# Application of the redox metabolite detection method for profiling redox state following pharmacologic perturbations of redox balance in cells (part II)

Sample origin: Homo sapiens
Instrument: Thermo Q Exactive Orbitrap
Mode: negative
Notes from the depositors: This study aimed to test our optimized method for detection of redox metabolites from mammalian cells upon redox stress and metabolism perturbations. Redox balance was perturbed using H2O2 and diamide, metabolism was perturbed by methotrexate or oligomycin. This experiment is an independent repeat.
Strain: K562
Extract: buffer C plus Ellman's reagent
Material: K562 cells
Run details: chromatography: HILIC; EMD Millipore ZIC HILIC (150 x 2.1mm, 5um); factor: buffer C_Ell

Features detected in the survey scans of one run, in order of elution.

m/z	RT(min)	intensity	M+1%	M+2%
214.997	8.51	7.3e5	-	-
182.010	8.51	6.0e5	-	-
260.980	8.51	4.6e5	-	-
166.044	8.51	4.3e5	-	-
247.004	8.51	4.2e5	-	-
160.025	8.51	4.0e5	-	-
146.867	8.51	4.0e5	-	-
546.958	8.51	3.6e5	11	7
70.946	8.51	2.8e5	-	-
216.994	8.51	2.5e5	-	-
116.007	8.51	2.2e5	-	-
207.034	8.51	1.8e5	-	-
247.040	8.51	1.8e5	-	-
170.997	8.51	1.5e5	-	-
328.169	8.51	1.3e5	-	-
369.122	8.51	1.2e5	-	-
391.033	8.51	1.2e5	-	-
319.006	8.51	1.1e5	-	-
291.072	8.51	9.9e4	-	-
482.116	8.51	9.6e4	-	-
268.801	8.51	8.4e4	-	-
366.971	8.51	8.0e4	-	-
534.220	8.51	7.6e4	-	-
312.172	8.51	7.4e4	-	-
321.049	8.53	3.5e5	4	-
239.077	8.53	2.0e5	-	-
270.798	8.53	8.5e4	-	-
88.004	8.54	9.2e5	-	-
130.015	8.54	5.0e5	-	-
215.047	8.54	4.3e5	-	-
170.833	8.54	4.2e5	-	-
130.889	8.54	4.0e5	-	-
246.020	8.54	3.8e5	-	-
72.943	8.54	2.9e5	-	-
134.046	8.54	2.7e5	-	-
227.012	8.54	2.5e5	-	-
168.836	8.54	2.3e5	-	-
172.830	8.54	2.2e5	-	-
242.007	8.54	1.6e5	-	-
293.011	8.54	1.4e5	-	-
222.992	8.54	1.3e5	-	-
456.888	8.54	1.1e5	-	-
261.062	8.54	1.0e5	-	-
436.951	8.54	9.9e4	-	-
316.068	8.54	9.7e4	-	-
127.999	8.54	9.3e4	-	-
305.953	8.54	9.0e4	-	-
454.891	8.54	8.9e4	-	-
418.113	8.54	8.8e4	-	-
562.975	8.54	8.7e4	-	-
547.088	8.54	8.5e4	-	-
250.145	8.54	8.1e4	-	-
377.088	8.54	7.9e4	-	-
641.712	8.54	7.4e4	-	-
340.204	8.54	7.2e4	-	-
233.044	8.56	1.4e5	-	-
246.010	8.56	9.0e4	-	-
174.041	8.58	6.7e5	-	-
130.023	8.58	6.3e5	-	-
144.002	8.58	5.8e5	-	-
226.987	8.58	5.0e5	-	-
105.019	8.58	4.9e5	-	-
229.977	8.58	4.7e5	2	-
162.839	8.58	4.2e5	-	-
306.986	8.58	3.1e5	5	3
286.003	8.58	3.1e5	-	-
396.961	8.58	2.8e5	-	-
160.842	8.58	2.7e5	-	-
134.895	8.58	2.3e5	-	-
223.997	8.58	1.6e5	-	-
247.995	8.58	1.3e5	-	-
561.972	8.58	1.1e5	-	-
277.033	8.58	9.5e4	-	-
235.041	8.58	9.2e4	-	-
283.030	8.58	8.7e4	-	-
228.009	8.62	9.7e5	11	-
366.110	8.62	9.2e5	-	-
195.811	8.62	5.8e5	-	-
396.096	8.62	2.1e5	-	-
270.946	8.62	1.9e5	-	-
547.169	8.62	1.8e5	11	-
272.944	8.62	1.5e5	-	-
563.950	8.62	1.5e5	-	-
347.076	8.62	1.4e5	-	-
323.063	8.62	1.3e5	-	-
427.127	8.62	1.3e5	-	-
371.020	8.62	1.3e5	-	-
371.084	8.62	1.2e5	-	-
393.084	8.62	1.2e5	-	-
226.906	8.62	1.0e5	-	-
596.076	8.62	9.8e4	-	-
407.990	8.62	9.5e4	-	-
431.105	8.62	8.6e4	-	-
546.173	8.62	7.7e4	-	-
229.948	8.62	7.6e4	-	-
247.046	8.62	7.2e4	-	-
447.079	8.62	6.4e4	-	-
300.040	8.62	6.0e4	-	-
373.064	8.62	5.9e4	-	-
355.052	8.65	3.6e5	-	-
